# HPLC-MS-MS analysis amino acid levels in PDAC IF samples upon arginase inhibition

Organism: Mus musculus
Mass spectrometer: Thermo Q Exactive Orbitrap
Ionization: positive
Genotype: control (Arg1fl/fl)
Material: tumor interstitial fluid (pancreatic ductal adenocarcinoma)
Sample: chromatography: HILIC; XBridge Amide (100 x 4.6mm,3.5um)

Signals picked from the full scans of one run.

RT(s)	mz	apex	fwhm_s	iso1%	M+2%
439	176.0956	2.0e5	4	-	-
439	128.1075	1.9e5	11	-	-
439	366.1303	1.9e5	7	-	-
439	176.1005	1.8e5	6	-	-
439	376.1574	1.8e5	6	-	-
439	447.1882	1.6e5	8	-	-
439	67.0417	1.1e5	65	-	-
439	201.1118	1.0e5	30	-	-
439	260.0441	7.2e4	11	-	-
439	225.0717	6.5e4	11	-	-
439	198.0523	5.5e4	27	-	-
440	180.1454	8.1e5	17	-	-
440	190.9963	5.3e5	10	-	-
440	332.1463	5.3e5	8	-	-
440	301.1518	4.6e5	17	-	-
440	317.2180	4.0e5	8	-	-
440	259.1051	3.4e5	8	-	-
440	339.1324	3.2e5	15	-	-
440	339.1633	3.0e5	8	-	-
440	239.0079	1.8e5	8	-	-
440	228.1957	1.8e5	31	-	-
440	279.1337	1.8e5	13	-	-
440	178.1435	1.4e5	13	-	-
440	305.1621	1.3e5	13	-	-
440	139.0625	1.3e5	13	-	-
440	210.0498	1.3e5	11	-	-
440	220.0771	1.2e5	10	-	-
440	188.1280	1.1e5	21	-	-
440	275.1711	1.0e5	11	-	-
440	202.1546	9.7e4	11	-	-
440	423.3420	7.9e4	11	-	-
440	213.9342	6.2e4	27	-	-
440	76.0757	5.8e4	24	-	-
442	209.0918	7.3e5	11	11	-
442	223.0340	4.9e5	10	-	-
442	266.0843	3.6e5	13	14	-
442	260.9898	3.2e5	10	-	-
442	114.8926	3.2e5	30	-	-
442	139.0998	2.4e5	8	-	-
442	245.0160	2.2e5	8	-	-
442	127.0157	2.1e5	8	-	-
442	276.9637	1.6e5	7	-	-
442	139.1355	1.5e5	16	-	-
442	98.9841	1.4e5	8	-	-
442	151.0963	9.9e4	32	-	-
442	230.1577	9.5e4	11	-	-
442	404.2064	6.2e4	8	-	-
442	87.0924	4.5e4	8	-	-
443	117.1134	7.3e5	24	6	-
443	139.1115	3.7e5	17	-	-
443	132.8121	2.2e5	8	-	-
443	139.1377	1.9e5	20	-	-
443	100.0756	1.8e5	34	-	-
443	187.0364	1.5e5	28	-	-
443	75.0310	6.8e4	7	-	-
443	361.1636	6.4e4	13	-	-
445	146.1175	7.8e5	10	-	-
445	287.0626	7.2e5	18	8	-
445	319.0104	3.8e5	21	-	-
445	155.0870	2.5e5	24	-	-
445	132.0892	2.2e5	6	-	-
445	132.1115	2.1e5	18	-	-
445	485.1905	1.8e5	11	-	-
445	331.9878	1.3e5	11	48	-
445	139.1054	1.3e5	11	-	-
445	217.1181	1.3e5	11	-	-
445	230.0058	1.2e5	17	-	-
445	86.0932	9.5e4	10	-	-
445	360.9948	7.6e4	15	-	-
445	244.1906	6.6e4	11	-	-
445	284.2326	6.5e4	13	-	-
445	376.9687	6.3e4	11	-	-
445	345.0210	6.1e4	7	-	-
445	156.0652	6.0e4	7	-	-
445	184.0634	5.7e4	8	-	-
445	125.1071	5.1e4	13	-	-
445	290.0905	4.0e4	13	-	-
446	230.1385	8.8e5	8	12	-
446	185.1283	5.7e5	14	11	-
446	180.1016	5.2e5	8	-	-
446	341.2904	4.5e5	10	19	-
446	170.1285	2.4e5	20	-	-
446	470.3693	1.8e5	8	-	-
446	412.1402	1.5e5	18	-	-
446	200.1642	1.2e5	28	-	-
446	382.2136	9.3e4	14	-	-
446	275.0461	8.5e4	13	-	-
446	194.1283	8.0e4	11	-	-
446	401.2498	7.7e4	6	-	-
446	174.0762	7.0e4	6	-	-
446	375.0973	6.8e4	18	-	-
446	376.1005	6.4e4	6	-	-
446	60.7738	4.6e4	13	-	-
446	376.1974	4.5e4	7	-	-
447	91.1068	2.6e5	21	-	-
447	187.0575	2.6e5	7	-	-
447	194.1649	2.2e5	17	-	-
447	257.0741	2.1e5	11	-	-
447	139.1311	1.5e5	14	-	-
447	182.1022	1.5e5	10	-	-
